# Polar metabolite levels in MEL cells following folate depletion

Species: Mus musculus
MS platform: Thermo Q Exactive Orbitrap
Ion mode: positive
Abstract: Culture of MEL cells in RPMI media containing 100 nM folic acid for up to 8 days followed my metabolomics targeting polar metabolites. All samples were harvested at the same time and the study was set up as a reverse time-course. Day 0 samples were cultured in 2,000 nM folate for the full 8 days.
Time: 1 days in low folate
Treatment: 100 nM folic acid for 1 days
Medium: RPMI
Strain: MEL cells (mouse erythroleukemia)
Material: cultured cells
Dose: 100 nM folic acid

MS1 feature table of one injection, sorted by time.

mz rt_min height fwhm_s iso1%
662.474 1.72 4.0e5 6 -
335.010 1.72 3.9e5 6 -
86.951 1.72 3.9e5 7 -
728.556 1.72 3.7e5 13 -
364.342 1.72 3.6e5 11 -
689.557 1.72 3.4e5 7 -
413.323 1.72 3.2e5 7 -
336.310 1.72 2.6e5 13 -
664.490 1.72 2.6e5 7 -
432.388 1.72 2.5e5 4 -
512.416 1.72 2.4e5 4 -
85.957 1.72 2.3e5 11 -
546.399 1.72 2.2e5 6 14
370.295 1.72 1.4e5 9 -
461.272 1.72 1.3e5 4 -
480.157 1.72 1.3e5 4 -
351.329 1.72 1.1e5 4 -
445.311 1.72 2.2e5 11 12
458.347 1.72 2.0e5 9 16
389.112 1.72 7.9e4 10 -
677.493 1.74 6.8e5 11 -
636.459 1.74 6.4e5 11 -
464.431 1.74 5.8e5 9 -
750.566 1.74 5.3e5 7 -
636.422 1.74 4.4e5 10 -
740.556 1.74 3.9e5 13 -
702.540 1.74 3.8e5 17 -
805.613 1.74 3.1e5 7 -
313.143 1.74 2.0e5 261 -
424.363 1.74 2.0e5 17 -
458.287 1.74 1.9e5 4 -
322.237 1.74 1.9e5 10 -
434.311 1.74 1.4e5 4 -
297.082 1.74 1.3e5 7 -
397.379 1.74 1.3e5 4 -
409.280 1.75 2.4e5 10 -
414.320 1.75 1.8e5 7 18
472.339 1.75 5.8e4 13 -
622.406 1.77 4.5e5 13 -
764.595 1.77 4.1e5 13 -
437.312 1.77 3.4e5 10 -
608.389 1.77 3.1e5 19 -
391.073 1.77 3.0e5 6 -
394.352 1.77 3.0e5 21 -
331.002 1.77 2.9e5 10 -
488.358 1.77 2.8e5 14 -
422.383 1.77 2.7e5 17 -
666.433 1.77 2.4e5 6 -
335.279 1.77 2.1e5 7 -
490.375 1.77 2.0e5 7 16
538.387 1.77 2.0e5 14 -
482.404 1.77 2.0e5 26 -
468.389 1.77 1.8e5 9 -
305.178 1.77 1.7e5 9 -
499.285 1.77 1.7e5 3 -
333.299 1.77 1.7e5 4 -
344.315 1.77 1.6e5 6 -
452.394 1.77 1.6e5 11 -
234.076 1.77 1.4e5 7 -
287.148 1.77 1.4e5 7 -
405.357 1.77 1.4e5 4 -
283.190 1.77 1.3e5 6 -
460.399 1.77 1.3e5 4 -
387.193 1.77 1.2e5 4 -
378.357 1.77 2.2e5 14 -
506.288 1.77 6.9e4 11 -
505.411 1.77 6.8e4 16 -
380.336 1.79 7.0e5 11 29
372.065 1.79 4.3e5 11 10
332.206 1.79 4.3e5 11 9
530.287 1.79 3.8e5 14 32
392.254 1.79 3.1e5 11 -
524.298 1.79 2.9e5 13 -
324.216 1.79 2.7e5 13 -
489.357 1.79 2.6e5 16 -
508.303 1.79 2.4e5 13 -
79.952 1.79 2.4e5 6 -
435.387 1.79 2.3e5 16 -
391.230 1.79 2.0e5 4 -
548.334 1.79 1.7e5 7 -
448.363 1.79 1.6e5 9 -
294.206 1.79 1.6e5 6 -
354.336 1.79 1.4e5 13 -
432.368 1.79 1.4e5 9 -
393.264 1.79 1.4e5 6 -
536.371 1.79 1.4e5 16 -
406.295 1.79 1.2e5 10 -
292.284 1.79 1.2e5 4 -
396.294 1.79 1.2e5 9 -
399.394 1.79 1.2e5 10 -
384.310 1.79 1.1e5 4 -
503.377 1.79 1.1e5 4 -
343.187 1.80 2.0e5 7 -
480.272 1.80 1.2e5 10 -
415.211 1.82 2.9e5 11 -
363.310 1.82 2.6e5 11 8
350.326 1.82 2.2e5 17 -
358.200 1.82 2.1e5 16 -
532.304 1.82 1.9e5 7 -
360.310 1.82 1.6e5 10 -
506.360 1.82 1.4e5 19 -
304.299 1.82 1.4e5 4 -
434.338 1.82 1.4e5 12 -
467.332 1.82 1.3e5 6 -
277.179 1.82 1.3e5 3 -
466.175 1.82 1.3e5 6 -
294.227 1.82 1.2e5 10 -
380.191 1.82 1.1e5 6 -
350.217 1.82 1.1e5 10 -
536.334 1.82 1.1e5 4 -
359.163 1.82 1.1e5 7 -
524.335 1.82 1.7e5 13 -
304.175 1.84 7.6e5 10 -
585.270 1.84 7.4e5 11 51
550.350 1.84 6.4e5 14 -
84.619 1.84 5.7e5 30 -
599.318 1.84 5.6e5 11 -
568.339 1.84 5.6e5 14 -
601.334 1.84 5.4e5 17 -
581.308 1.84 5.2e5 16 -
374.062 1.84 4.3e5 13 -
570.355 1.84 4.3e5 14 -
460.268 1.84 4.0e5 13 -
344.219 1.84 3.9e5 8 -
522.319 1.84 3.7e5 9 -
359.203 1.84 2.8e5 9 -
83.067 1.84 2.5e5 16 -
398.289 1.84 2.3e5 6 -
246.152 1.84 2.1e5 7 -
664.459 1.84 2.0e5 49 -
382.294 1.84 2.0e5 7 -
288.253 1.84 2.0e5 14 -
330.263 1.84 2.0e5 46 -
812.542 1.84 2.0e5 6 -
358.367 1.84 1.9e5 17 -
123.055 1.84 1.9e5 6 -
432.237 1.84 1.9e5 14 15
356.279 1.84 1.8e5 4 -
171.138 1.84 1.7e5 6 -
610.183 1.84 1.7e5 6 -
548.371 1.84 1.5e5 11 -
392.227 1.84 1.5e5 6 -
87.286 1.84 1.5e5 6 -
357.246 1.84 1.4e5 7 -
302.232 1.84 1.4e5 12 -
440.263 1.84 1.4e5 4 -
432.250 1.84 1.4e5 13 -
344.242 1.84 1.3e5 7 -
444.330 1.84 1.3e5 11 -
300.201 1.84 1.2e5 4 -
356.352 1.84 4.5e5 21 -
311.185 1.84 3.6e5 7 35
583.323 1.86 7.2e5 17 37
544.338 1.86 6.7e5 17 40
814.686 1.86 5.4e5 54 -
546.355 1.86 4.2e5 16 43
352.305 1.86 3.7e5 9 36
856.580 1.86 3.4e5 6 -
785.649 1.86 3.2e5 32 -
316.320 1.86 2.8e5 17 -
316.211 1.86 2.4e5 12 -
754.571 1.86 2.3e5 12 -
528.272 1.86 2.2e5 13 -
573.302 1.86 1.8e5 6 -
464.313 1.86 1.5e5 10 -
310.222 1.86 1.5e5 7 -
332.279 1.86 1.4e5 12 -
380.279 1.86 1.3e5 4 -
334.331 1.86 1.2e5 4 -
318.227 1.86 1.2e5 4 -
306.299 1.86 1.1e5 3 -
293.195 1.86 1.1e5 4 -
426.321 1.86 1.1e5 6 -
356.242 1.87 5.5e5 10 -
542.323 1.87 2.1e5 12 -
364.196 1.87 1.9e5 9 -
328.320 1.87 1.6e5 10 -
372.274 1.87 1.3e5 7 -
284.221 1.89 7.0e5 10 17
480.308 1.89 6.7e5 16 -
290.141 1.89 5.9e5 7 21
348.201 1.89 5.5e5 10 22
498.282 1.89 5.3e5 13 -
329.279 1.89 5.2e5 9 8
466.329 1.89 5.0e5 12 -
510.355 1.89 4.8e5 15 32
550.386 1.89 4.6e5 17 -
102.128 1.89 4.1e5 55 -
508.340 1.89 3.7e5 15 43
256.180 1.89 3.2e5 7 -
526.313 1.89 2.9e5 13 -
239.127 1.89 2.6e5 7 -
376.305 1.89 2.3e5 10 -
428.275 1.89 2.2e5 260 -
519.325 1.89 2.2e5 13 -
400.305 1.89 2.0e5 11 -
284.185 1.89 2.0e5 10 -
296.206 1.89 1.7e5 6 -
307.247 1.89 1.6e5 4 -
455.296 1.89 1.6e5 14 -
